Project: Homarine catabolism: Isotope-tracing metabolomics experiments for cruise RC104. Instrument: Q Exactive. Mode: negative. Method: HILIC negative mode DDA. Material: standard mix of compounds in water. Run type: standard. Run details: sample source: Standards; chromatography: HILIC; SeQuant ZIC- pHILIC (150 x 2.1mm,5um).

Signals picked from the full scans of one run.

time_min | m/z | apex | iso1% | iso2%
8.76 | 158.9555 | 9.8e3 | - | -
8.78 | 182.0302 | 1.8e4 | - | -
8.78 | 136.8619 | 1.6e4 | - | -
8.78 | 94.9629 | 1.0e4 | - | -
8.78 | 162.9591 | 9.9e3 | - | -
8.80 | 133.0145 | 5.0e4 | - | -
8.80 | 211.9118 | 4.9e4 | - | -
8.80 | 121.0283 | 4.7e4 | - | -
8.80 | 212.2366 | 3.9e4 | - | -
8.80 | 190.0214 | 3.6e4 | - | -
8.80 | 275.1037 | 3.2e4 | - | -
8.80 | 149.0459 | 1.8e4 | - | -
8.80 | 211.0667 | 1.4e4 | - | -
8.80 | 110.0429 | 1.3e4 | - | -
8.80 | 189.0775 | 1.2e4 | - | -
8.80 | 173.0824 | 1.2e4 | - | -
8.80 | 249.1243 | 9.7e3 | - | -
8.80 | 349.0340 | 9.7e3 | - | -
8.82 | 315.0837 | 4.9e4 | - | -
8.82 | 315.0963 | 4.7e4 | - | -
8.82 | 146.5541 | 2.5e4 | - | -
8.82 | 103.9977 | 1.7e4 | - | -
8.82 | 93.0001 | 1.3e4 | - | -
8.85 | 157.0509 | 3.3e4 | - | -
8.85 | 136.8619 | 2.2e4 | - | -
8.85 | 355.0762 | 2.1e4 | - | -
8.85 | 157.0107 | 1.6e4 | - | -
8.85 | 151.0382 | 1.5e4 | - | -
8.85 | 146.0714 | 1.5e4 | - | -
8.85 | 62.9929 | 1.3e4 | - | -
8.85 | 133.0397 | 1.2e4 | - | -
8.87 | 133.0509 | 4.4e4 | - | -
8.87 | 118.0398 | 4.1e4 | - | -
8.87 | 122.0348 | 3.5e4 | - | -
8.87 | 172.0232 | 3.1e4 | - | -
8.87 | 159.0667 | 2.8e4 | - | -
8.87 | 144.0556 | 2.4e4 | - | -
8.87 | 175.0617 | 2.3e4 | - | -
8.87 | 90.0085 | 2.1e4 | - | -
8.87 | 94.9852 | 1.8e4 | - | -
8.87 | 119.0603 | 1.8e4 | - | -
8.87 | 230.0142 | 1.6e4 | - | -
8.87 | 119.0239 | 1.5e4 | - | -
8.87 | 103.0388 | 1.2e4 | - | -
8.87 | 198.0781 | 1.1e4 | - | -
8.87 | 172.8294 | 1.1e4 | - | -
8.87 | 95.9836 | 1.0e4 | - | -
8.89 | 134.8935 | 1.5e4 | - | -
8.89 | 62.9992 | 1.1e4 | - | -
8.91 | 136.8619 | 2.6e4 | - | -
8.91 | 211.9135 | 2.1e4 | - | -
8.91 | 168.8353 | 1.6e4 | - | -
8.91 | 93.0081 | 1.6e4 | - | -
8.91 | 61.0051 | 1.1e4 | - | -
8.91 | 116.0242 | 9.9e3 | - | -
8.93 | 134.8637 | 4.7e4 | - | -
8.93 | 92.9586 | 1.9e4 | - | -
8.93 | 93.0165 | 1.7e4 | - | -
8.93 | 132.0192 | 1.2e4 | - | -
8.95 | 134.8650 | 3.2e4 | - | -
8.95 | 152.0344 | 1.3e4 | - | -
8.95 | 150.9585 | 1.1e4 | - | -
8.98 | 155.9994 | 2.1e4 | - | -
8.98 | 94.9735 | 1.7e4 | - | -
8.98 | 77.9683 | 1.2e4 | - | -
9.02 | 61.1151 | 5.4e4 | - | -
9.02 | 238.9483 | 2.3e4 | - | -
9.02 | 136.8620 | 2.0e4 | - | -
9.02 | 188.9536 | 1.5e4 | - | -
9.02 | 325.1842 | 1.4e4 | - | -
9.02 | 115.0025 | 1.1e4 | - | -
9.02 | 194.9052 | 9.7e3 | - | -
9.06 | 108.0191 | 1.8e4 | - | -
9.08 | 134.0713 | 1.7e4 | - | -
9.08 | 177.0774 | 1.4e4 | - | -
9.11 | 61.0364 | 2.8e4 | - | -
9.11 | 155.0161 | 2.0e4 | - | -
9.13 | 209.9748 | 2.1e4 | - | -
9.13 | 93.0446 | 2.1e4 | - | -
9.13 | 309.0432 | 2.0e4 | - | -
9.13 | 211.7866 | 1.6e4 | - | -
9.13 | 96.9105 | 1.5e4 | - | -
9.13 | 211.0667 | 1.5e4 | - | -
9.15 | 175.9991 | 6.7e4 | - | -
9.15 | 61.0357 | 4.2e4 | - | -
9.15 | 251.9883 | 3.4e4 | - | -
9.15 | 146.0965 | 2.7e4 | - | -
9.15 | 94.0286 | 2.3e4 | - | -
9.15 | 61.0041 | 2.3e4 | - | -
9.15 | 100.0027 | 1.4e4 | - | -
9.15 | 109.0758 | 1.1e4 | - | -
9.17 | 212.1310 | 4.4e4 | - | -
9.17 | 375.1080 | 3.7e4 | - | -
9.17 | 155.0160 | 3.4e4 | - | -
9.17 | 79.9561 | 3.1e4 | - | -
9.17 | 195.9950 | 2.6e4 | - | -
9.17 | 156.9386 | 2.1e4 | - | -
9.17 | 206.1624 | 1.7e4 | - | -
9.18 | 233.9901 | 4.3e4 | - | -
9.18 | 212.0258 | 2.3e4 | - | -
